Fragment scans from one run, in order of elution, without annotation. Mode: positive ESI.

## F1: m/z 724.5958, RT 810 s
679.5203|100
706.6254|18
676.7017|8
705.5909|6
677.6827|4
231.1029|3
680.3286|2
620.5971|2
707.6592|2
688.5614|2
689.5654|2
619.5632|1
682.6002|1
344.2240|1

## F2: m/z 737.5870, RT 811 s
719.5542|100
718.5994|31
737.5880|27
679.5589|18
701.5443|14
720.5539|7
691.7346|5
692.5984|5
669.4870|5
678.8983|3
705.5557|3
681.4175|3
700.4350|3
702.6376|2
709.6497|2
683.5491|2
663.4525|2
651.3571|2
693.6550|2
409.4059|2
677.5845|2
661.3420|2
635.4645|2
690.8370|2
539.3478|2
411.3046|2
471.3651|2
395.2855|2

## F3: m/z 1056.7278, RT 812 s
661.4222|100
643.4267|38
1038.7721|27
592.3759|4
891.6991|3
625.4567|3
679.3770|2
873.7466|2
1039.7286|2
1020.6599|1
662.4461|1
1028.8134|1

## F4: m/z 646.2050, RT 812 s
628.5589|100
597.2565|89
627.5930|52
596.5404|35
373.1621|24
357.0440|22
381.3756|21
375.1656|19
374.1701|19
604.6762|16
603.7092|16
447.1984|16
611.3070|15
629.6043|13
449.1590|12
610.5255|12
225.0808|9
448.1951|8
365.2494|8
358.0876|8
359.1570|8
356.2154|5
578.4727|5
618.3964|5
372.1418|5
371.1821|5
594.9843|4
600.6628|4

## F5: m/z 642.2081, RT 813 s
355.0688|100
237.0787|52
281.0492|19
341.0177|17
266.9973|14
223.0632|14
285.0098|12
299.0602|11
359.0281|10
371.1015|10
624.4675|8
429.0829|6
343.1425|4
244.0983|4
436.9275|4
472.1867|4
350.9414|3
110.0233|3
96.0930|3

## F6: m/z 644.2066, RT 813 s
595.1129|100
626.5707|57
373.1540|38
447.1725|24
357.0710|23
609.1258|20
371.1036|19
372.2219|19
625.6024|17
579.2175|9
355.1200|8
356.0918|8
446.2401|7
594.0126|7
445.1357|7
564.7214|6
222.9288|5
616.1172|4
209.0527|4
580.4717|4
225.0525|3
612.7416|2
497.4319|2
455.4326|2
551.4903|2
208.2035|2
431.1349|2
444.4313|2

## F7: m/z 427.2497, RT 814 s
427.2499|100
247.0631|25
179.0006|21
194.9956|15
263.0578|13
261.0787|10
265.0735|8
279.0890|5
329.1409|5
210.9904|5
164.9849|4
197.0112|4
180.9799|3
277.0734|3
347.1516|3
279.0527|2
281.0685|2
345.1396|2
345.1662|1
196.9748|1
213.0062|1
229.0005|1
295.0843|1
409.3451|1
192.9799|1
223.0965|1
167.0338|1

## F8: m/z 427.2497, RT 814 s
329.0948|100
260.9999|80
247.0161|78
178.9629|55
409.3051|31
194.9732|16
263.0182|15
279.0054|13
347.1137|12
345.0716|10
277.0172|10
343.1624|6
164.9515|6
371.2618|6
265.0353|5
411.1984|5
223.1080|4
391.4186|3
381.3329|3
192.9445|2
271.1435|2
287.2165|2
210.9118|2
410.4568|2
180.9942|2
399.3748|2
303.2285|2
363.1915|2

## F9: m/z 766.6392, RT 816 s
748.6587|100
679.6136|64
749.5828|25
747.7754|18
708.6263|13
730.6422|10
678.9669|8
731.6893|7
734.5939|5
721.7725|3
231.1926|3
720.7206|3
703.6754|3
705.5859|3
706.5769|3
710.5443|3
698.6464|2
469.3237|2
707.5844|2
690.8321|2
470.4350|2
565.9066|2
709.6276|2
398.3340|2
668.6575|2
380.3433|2
547.5917|2
395.3915|2

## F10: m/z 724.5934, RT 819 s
231.1697|100
449.3725|99
421.3779|47
185.1643|24
213.1591|19
466.3993|16
467.3832|16
132.1014|12
186.1483|10
227.1748|10
520.4466|8
199.1802|8
578.5320|8
413.2750|7
336.2888|6
676.5621|6
566.4509|5
677.5635|4
534.4604|4
184.0730|3
651.5407|3
118.0858|3
403.3671|3
548.4401|3
385.2783|3
354.2992|3
344.2527|3
463.3867|2

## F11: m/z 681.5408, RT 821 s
423.3846|100
422.3810|99
451.3791|86
645.6288|73
450.3760|67
381.3833|65
421.3782|42
449.3728|24
185.1644|15
364.3560|14
322.2109|12
403.1487|10
186.1674|9
231.1693|8
421.2776|7
209.1280|7
199.1794|7
100.1118|7
232.1737|5
308.1935|5
227.1741|5
213.1590|4
95.0844|4
195.1129|4
109.1006|4
355.3029|4
393.2791|4
337.2945|3

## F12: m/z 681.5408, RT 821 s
568.4576|100
663.5644|58
582.4629|56
567.5010|39
581.5165|18
550.4593|17
645.6741|11
549.4770|10
564.5239|9
451.3721|9
566.4418|8
653.5132|7
662.5082|7
450.3846|7
580.5811|5
563.5115|4
345.2397|4
232.1471|4
231.1042|4
534.4050|3
449.3645|3
346.2313|3
664.3538|3
548.4649|2
344.2552|2
635.6578|2
469.3382|2
421.3550|2

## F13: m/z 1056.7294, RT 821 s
661.3910|100
1038.8314|45
643.3978|40
647.4722|18
891.7299|6
629.4719|5
592.5052|4
873.7248|4
625.3408|3
1020.8453|3
1039.7802|3
856.8157|2
679.5678|2
1012.8564|2
768.7069|2
662.2952|2
1028.8710|2
1024.9480|2
578.4258|2
691.5515|2
778.3923|1
997.8138|1
628.5784|1
909.3557|1
644.4539|1
663.1905|1

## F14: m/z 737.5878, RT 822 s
719.5958|100
718.7596|38
679.4442|20
701.5280|19
720.5233|12
669.4487|5
691.5854|4
702.6131|4
677.6017|3
411.3823|3
693.5932|2
668.7369|2
709.6243|2
681.3946|2
651.5118|2
700.5842|2
423.3678|2
409.4577|2
429.3340|2
708.9835|2
683.5781|2
704.6560|2
653.4850|2
441.3630|2
649.5875|2
667.5652|2
695.5447|2
665.1725|2

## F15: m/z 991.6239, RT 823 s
920.6557|100
513.3033|85
963.7137|44
973.6622|41
789.5727|33
642.4929|29
902.6157|27
807.5330|27
660.4464|17
424.2339|17
479.4484|12
311.1187|12
283.1288|8
495.3846|6
497.4377|5
844.6100|4
946.5814|4
681.5345|3
862.6612|3
828.6774|2
974.6532|2
921.4606|2
568.4493|2
723.4476|2
543.3970|2
964.5126|1
467.3380|1
805.5888|1

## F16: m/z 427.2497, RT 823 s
427.2497|100
247.0631|42
179.0006|38
194.9955|30
263.0577|22
265.0735|14
261.0787|13
164.9849|10
180.9799|9
210.9904|8
279.0889|7
197.0111|7
329.1409|6
277.0737|4
279.0526|4
196.9747|3
281.0684|3
213.0062|3
347.1519|3
345.1702|2
229.0006|2
167.0336|2
192.9794|2
223.0966|2
295.0842|2
198.9902|1
219.1012|1
409.3443|1

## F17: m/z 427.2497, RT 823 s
329.0992|100
261.0090|89
247.0139|84
178.9478|56
409.2892|45
263.0412|14
347.0663|14
194.9308|14
277.0147|13
345.0957|12
223.0422|12
371.2091|12
343.2260|12
279.0336|10
165.0103|6
411.2378|5
303.1735|4
287.1844|4
381.3828|4
391.3463|4
357.3302|3
225.1058|3
265.0424|3
196.9076|3
399.3487|3
192.9728|2
315.3623|2
271.2898|2

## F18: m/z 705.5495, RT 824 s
592.5327|100
606.5052|91
687.6052|24
231.1397|18
475.4270|17
574.4773|17
588.4651|14
344.2368|13
591.9113|9
677.5880|6
686.7777|6
245.1577|4
493.3868|4
227.1452|3
358.3141|3
461.4075|3
669.6342|3
578.5752|3
213.2002|2
564.6639|2
605.1149|2
447.4839|2
199.1340|1
637.4574|1
688.6437|1
590.9006|1
647.6121|1
659.7120|1

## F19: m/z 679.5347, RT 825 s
566.4095|100
580.4725|39
231.0970|15
548.4399|14
344.2128|12
449.4075|11
661.5592|9
562.4388|6
579.8607|6
651.5367|5
467.2814|2
213.1516|2
567.0753|2
662.5086|2
421.4439|1
538.4227|1
552.3525|1
185.0974|1

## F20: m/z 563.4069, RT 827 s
495.3187|100
545.4577|22
427.2846|14
439.2859|13
371.2471|9
341.2069|8
544.5691|5
507.3426|3
493.4108|3
465.4119|2
305.1518|2
527.4655|2
409.3325|2
477.4316|2
285.3254|2
425.2957|2
373.2256|2
359.2014|1
429.3077|1
479.3173|1
361.2785|1
461.3319|1
546.4591|1

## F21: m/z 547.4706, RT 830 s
529.4560|100
237.1465|81
479.2812|58
293.1910|31
219.1235|21
473.4631|21
530.3868|20
528.5727|15
423.3345|14
491.3822|13
135.0993|12
511.5020|11
461.2566|9
149.1298|8
501.3338|8
463.3441|7
275.2841|7
121.0570|6
123.1345|6
137.1108|6
163.0571|5
477.4020|4
478.3431|4
487.4491|4
291.1628|4
519.4327|4
445.3877|4
311.2816|4

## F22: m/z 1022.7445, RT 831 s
609.3964|100
465.3678|91
550.4559|80
396.3448|51
591.3861|49
578.4531|47
314.2079|43
496.3127|41
296.1969|40
201.1228|38
173.1281|35
368.3532|35
483.3786|34
397.2450|33
532.4464|27
581.4034|26
478.3027|23
627.4011|23
409.2786|21
427.2903|21
231.1680|20
774.5703|20
510.3255|19
379.2300|19
514.3190|19
596.4642|18
447.3585|18
268.2021|17

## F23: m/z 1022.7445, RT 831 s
627.3719|100
609.4110|35
1004.7273|32
558.4196|6
891.6034|5
873.6883|3
645.4901|2
591.3965|2
986.7130|2
628.0174|2
909.7258|2
709.5854|1
810.6562|1
1005.7574|1
691.5122|1

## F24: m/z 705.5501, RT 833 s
592.4852|100
606.5115|37
687.6196|15
574.5505|15
231.1316|13
475.4382|11
344.2933|9
588.5445|6
677.5286|5
493.4711|3
686.6230|3
593.1948|2
213.1069|2
245.1763|2
564.5212|2
358.2260|1
669.7065|1
227.1679|1
447.4311|1
578.5413|1
461.4348|1
573.8740|1
688.5695|1
185.1742|1

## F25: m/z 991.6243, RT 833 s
920.6193|100
513.2828|92
973.6881|54
963.7028|48
789.4747|32
807.4880|31
642.4609|29
902.5663|27
424.1982|17
660.3891|17
311.0793|14
479.4252|11
283.0821|9
972.9866|8
497.3922|7
495.3112|6
844.5963|6
582.2597|5
681.4798|4
974.6773|4
955.8723|4
946.7252|3
828.7562|3
862.6342|3
874.5455|2
723.4432|2
919.3395|2
568.5142|2

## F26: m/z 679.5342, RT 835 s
566.4850|100
661.5475|31
580.4406|30
548.4568|23
231.0898|17
344.2003|15
449.3863|14
679.5358|13
565.8659|12
660.6051|8
651.4999|5
562.4976|5
619.5246|3
662.4623|3
643.5706|3
213.0991|3
467.3847|3
567.1594|3
623.3629|2
637.4918|2
538.5505|2
421.4797|2
621.4918|1
413.2673|1
611.4651|1
594.4731|1
185.0971|1
647.4849|1

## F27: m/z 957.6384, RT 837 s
886.6265|100
479.3402|78
929.7052|41
939.7268|39
773.5639|29
755.5532|26
868.6016|23
642.4687|21
660.4620|15
390.2456|9
277.0858|8
844.6880|7
249.1438|5
497.3684|5
461.4074|3
939.0649|3
681.6288|3
912.7271|3
940.7216|2
887.3918|2
828.7836|2
921.6823|2
203.0919|2
568.5900|2
689.4877|2
771.7711|2
899.5521|2
794.7798|1

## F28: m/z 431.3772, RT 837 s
413.3222|100
395.3429|43
412.3556|13
385.2949|6
394.3435|5
411.3247|4
393.3551|4
315.2903|3
296.2667|3
297.2292|3
175.0584|3
273.1668|3
176.0515|2
254.1518|2
177.1419|2
371.3311|2
305.1715|2
272.2688|2
301.2457|2
333.2552|2
282.2301|2
329.3093|2
353.3364|2
283.1948|2
304.2627|2
255.1998|2
414.0697|2
215.1292|2

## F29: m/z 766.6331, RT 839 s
748.6916|100
380.3387|40
749.7160|32
747.7467|21
730.6584|14
381.3441|13
439.3246|12
693.6863|11
706.6561|8
708.6289|7
731.7281|6
734.7262|4
721.5491|4
440.4941|4
720.5189|3
707.6989|3
604.5032|3
738.6298|3
705.5931|3
698.5215|3
498.7062|3
722.5600|3
757.4271|2
441.3618|2
562.4966|2
640.5062|2
712.7137|2
696.5967|2

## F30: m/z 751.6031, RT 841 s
184.0730|100
474.3781|99
449.3730|43
475.3794|41
512.3559|41
245.1851|34
513.3571|29
236.1498|20
380.3172|17
421.3789|12
476.3821|12
495.3370|11
456.3632|11
227.1755|10
434.0445|10
457.3700|10
231.1697|9
628.1605|9
480.2625|9
611.9264|8
687.5914|8
96.9608|8
451.7832|8
686.8519|8
135.1173|7
227.8351|7
219.2482|7
232.8476|7

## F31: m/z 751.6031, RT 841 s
733.5975|100
693.5718|84
732.8488|26
706.6973|23
474.4581|22
715.6202|11
734.6328|9
512.4500|7
456.4553|6
705.7844|6
475.4124|6
692.1270|5
719.7167|5
513.4117|5
683.3470|4
691.2997|4
494.4310|4
457.4653|4
716.6503|4
245.1792|3
665.6743|3
562.3806|3
380.2726|3
661.7782|3
688.7193|3
495.3477|3
697.5638|3
707.7320|3

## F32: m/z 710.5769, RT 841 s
692.6189|100
710.5819|22
693.5147|16
674.5507|13
516.5786|8
691.7745|8
530.5215|7
675.6231|4
548.5040|3
652.5302|3
534.5567|2
654.5546|2
656.5755|2
642.3898|2
513.4559|2
665.6358|1
648.6003|1
634.6172|1
578.6606|1
666.6512|1
683.5087|1
440.3889|1
468.4360|1
664.5903|1
538.5181|1
655.4573|1
682.5927|1
454.3372|1

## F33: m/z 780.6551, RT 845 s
762.6378|100
693.5291|80
780.6471|57
744.5826|8
409.3967|8
763.5941|7
722.5752|5
748.6879|5
521.5840|5
352.2964|5
351.1827|3
726.5009|3
712.5726|3
245.2070|3
752.6965|2
720.5861|2
562.5494|2
410.3855|2
724.4397|2
690.4416|2
717.5961|2
500.5194|1
734.7286|1
704.7156|1
580.5694|1
694.2926|1
622.5508|1
745.7593|1

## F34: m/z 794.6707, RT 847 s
776.6379|100
693.6626|11
748.6569|10
758.6595|10
777.7171|7
762.4962|6
734.6135|5
759.6343|3
750.7029|3
766.5346|3
736.7424|3
749.5755|2
695.6688|2
693.0165|2
318.2493|2
731.6481|2
732.6312|2
726.4881|2
632.6711|2
670.4081|1
718.7123|1
516.2214|1
706.7861|1
421.3154|1
704.6529|1
713.5430|1
724.6279|1
710.6465|1

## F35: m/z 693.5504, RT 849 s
580.4274|100
245.1032|14
562.4399|13
449.3552|8
358.2588|7
675.5276|4
665.5611|4
227.0936|3
581.1325|2
467.3734|2
552.5495|2
199.1767|1
594.5211|1

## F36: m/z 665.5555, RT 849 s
421.3780|100
200.1640|57
384.3252|22
154.1587|20
466.3991|20
313.2479|17
267.2424|16
449.3732|7
435.3934|7
353.3161|5
463.3887|4
401.3526|3
355.2989|3
553.3347|3
105.0694|2
199.1802|2
295.2371|2
324.2901|2
393.3853|2
109.1008|2
534.4633|2
497.2699|2
121.1008|2
155.1169|2
132.1019|2
123.1165|2
292.2983|2
186.1486|2

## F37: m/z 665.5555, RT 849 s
466.4572|100
647.5402|69
534.4831|23
552.4701|22
401.3372|16
609.4199|12
648.5167|9
580.5886|9
384.3710|9
200.0917|8
313.2468|8
629.5657|7
449.4477|7
463.4445|5
597.4254|5
480.5313|4
245.1981|4
461.3095|3
553.4514|3
295.2631|3
633.5449|2
605.5061|2
608.4949|2
637.5919|2
563.4785|2
581.5575|2
467.3410|2
316.2959|2

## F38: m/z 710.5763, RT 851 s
692.6008|100
693.6263|27
710.5785|16
674.6845|6
516.5283|6
665.5353|4
675.5767|3
650.6087|2
642.5187|2
679.3993|2
493.4376|1
678.5244|1
666.6112|1
654.4046|1
530.9890|1
262.2177|1
412.4415|1
504.5869|1
682.6323|1
548.4171|1
701.5933|1
640.2031|1
657.7375|1
535.4164|1
540.6000|1

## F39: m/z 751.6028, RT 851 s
733.5779|100
693.5095|86
732.6476|18
734.6079|13
715.5502|11
706.6384|8
675.5368|6
245.1555|5
705.8460|5
707.7831|5
719.5563|4
665.4664|4
513.3100|4
695.4620|3
514.4671|3
627.4873|3
691.9227|3
435.2731|3
357.1509|3
457.4573|3
735.4695|3
599.5751|3
498.3886|3
611.4423|2
475.0688|2
723.6057|2
689.6871|2
549.5020|2

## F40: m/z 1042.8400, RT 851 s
1024.7555|100
1025.7079|34
1006.7397|13
1014.7394|7
1010.6259|7
973.5106|5
944.7546|5
983.6606|5
828.6887|4
1033.5457|4
1015.5795|4
999.5381|4
764.7011|4
1011.7585|4
783.6889|4
894.0020|3
998.0737|3
815.5195|3
982.5662|3
702.5153|3
785.4168|3
929.7225|3
910.5151|3
704.5217|3
515.5535|3
885.7495|3
975.6780|3
489.7332|3

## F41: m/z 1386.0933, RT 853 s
693.6012|100
580.4346|33
1367.9152|30
1368.9159|10
1332.0920|9
449.5021|7
467.3129|6
1341.2283|5
1240.0603|5
897.4663|5
1159.7358|5
1004.3970|4
1261.1237|4
964.7074|4
1315.9766|4
1081.0330|4
1354.8882|4
1307.8821|4
1048.6572|4
1038.9430|4
1018.5201|4
879.7826|4
1284.3022|4
1129.8892|3
700.8055|3
838.5562|3
1193.5734|3
609.4585|3

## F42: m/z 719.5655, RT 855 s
606.4426|100
588.4952|14
245.1396|11
701.5564|10
475.4233|9
358.2449|7
691.6152|3
607.1151|3
700.6807|3
578.5385|3
227.0982|2
493.4034|2
199.1375|1
683.5950|1

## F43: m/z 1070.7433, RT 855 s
661.4267|100
1052.7640|44
643.4206|40
675.4240|34
657.4023|13
592.3925|7
905.8151|6
625.4616|5
1053.7501|4
887.7169|3
639.5052|3
662.1491|2
1026.8787|2
958.7768|2
1034.8898|2
679.4979|2
792.5560|2
804.5293|2
957.6805|2
1027.9470|1
606.5305|1
923.7568|1
496.4421|1
1038.8124|1
1042.9121|1
544.3566|1

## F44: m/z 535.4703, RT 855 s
467.2458|100
535.4656|55
517.4305|40
237.1461|23
399.2444|12
411.2042|10
343.1877|9
341.2531|8
465.3482|6
219.2117|6
461.4335|6
293.1820|5
479.3513|5
516.5521|5
499.4082|4
277.1855|4
123.0325|4
135.0229|4
299.2051|3
121.1368|3
137.0372|3
149.0458|3
489.5060|3
207.1560|3
285.2446|3
151.1459|3
345.1530|2
449.4044|2

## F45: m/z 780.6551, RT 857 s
184.0731|100
762.6234|78
245.1855|35
516.3890|26
500.3917|24
449.3686|19
234.0500|16
417.0771|11
123.1159|10
281.1304|10
282.8618|10
105.1046|10
674.4162|10
258.2034|9
771.9594|9
510.9347|9
645.1894|9
201.1585|9
527.4059|8
382.7067|8
439.6712|8
100.9567|7

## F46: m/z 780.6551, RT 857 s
762.6673|100
693.6263|43
744.6216|13
763.5779|8
722.6416|7
748.5452|4
692.5909|3
500.4042|3
720.7181|3
712.5815|3
736.5501|3
620.6743|3
752.7418|2
516.4980|2
721.6707|2
745.6873|2
654.4198|2
639.6033|2
738.8049|2
184.0026|2
602.6505|2
521.4514|2
245.2472|2
590.9890|2
502.4797|2
580.4971|1
704.7648|1
358.3109|1

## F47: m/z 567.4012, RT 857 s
499.3700|100
549.5087|89
427.3242|72
363.2459|54
548.6332|36
295.1026|30
511.3812|23
498.4402|15
301.0654|12
307.1155|11
441.3543|9
481.3781|9
475.5060|9
531.4760|8
261.2424|8
443.2939|6
273.0645|6
223.0836|6
497.4570|5
345.2375|5
510.6954|5
550.5428|5
483.3695|5
535.4295|5
465.3685|4
279.2065|4
426.3594|4
373.3587|4

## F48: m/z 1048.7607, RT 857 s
627.3900|100
1030.7281|49
609.4668|35
917.5950|7
591.4690|5
558.3585|5
899.6605|5
1012.7546|4
1031.7285|3
645.5269|3
912.6059|2
717.6635|2
980.6846|2
771.5490|2
478.3116|2
935.7712|1
1020.8541|1
735.5411|1
628.5958|1
894.4992|1
496.3525|1
770.3554|1
910.6075|1
613.5449|1
990.7635|1
818.6956|1
639.3767|1
836.6381|1

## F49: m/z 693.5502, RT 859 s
580.4355|100
562.4500|15
245.1112|14
358.2338|9
449.3601|7
675.5760|6
665.5762|4
594.5002|3
581.0662|3
227.1918|3
467.3466|2
199.1286|1
552.4330|1

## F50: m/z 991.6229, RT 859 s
513.2919|100
920.5525|95
963.6714|65
973.7357|55
789.4815|36
902.6248|30
807.5293|29
642.4072|28
660.4612|22
424.1888|21
311.0951|16
479.3775|14
972.8928|10
283.0671|10
497.4376|8
495.2393|7
507.3848|6
512.5929|6
681.4747|4
844.6839|4
902.0198|4
806.8979|4
828.6161|4
862.4928|4
572.3567|4
878.6086|4
568.4158|3
974.5927|3

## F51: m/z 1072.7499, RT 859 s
662.5093|100
663.4490|90
1054.7607|76
661.4927|47
644.4633|39
645.4528|33
643.4792|22
677.5522|7
676.5411|6
907.7540|6
593.4957|6
594.5111|4
626.4207|4
675.4896|4
1004.7621|4
1055.7649|4
592.5663|4
1036.8984|3
627.5129|3
659.5755|3
889.8950|3
681.5389|3
658.5836|2
625.5018|2
906.5195|2
1040.9373|2
1044.9998|2
1044.3654|2

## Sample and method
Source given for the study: soil microbial community
MS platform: LTQ Orbitrap Velos Pro
Method: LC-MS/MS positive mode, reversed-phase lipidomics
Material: arid grassland soil
Treatment: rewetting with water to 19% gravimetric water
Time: 90 min after wet-up
Dataset: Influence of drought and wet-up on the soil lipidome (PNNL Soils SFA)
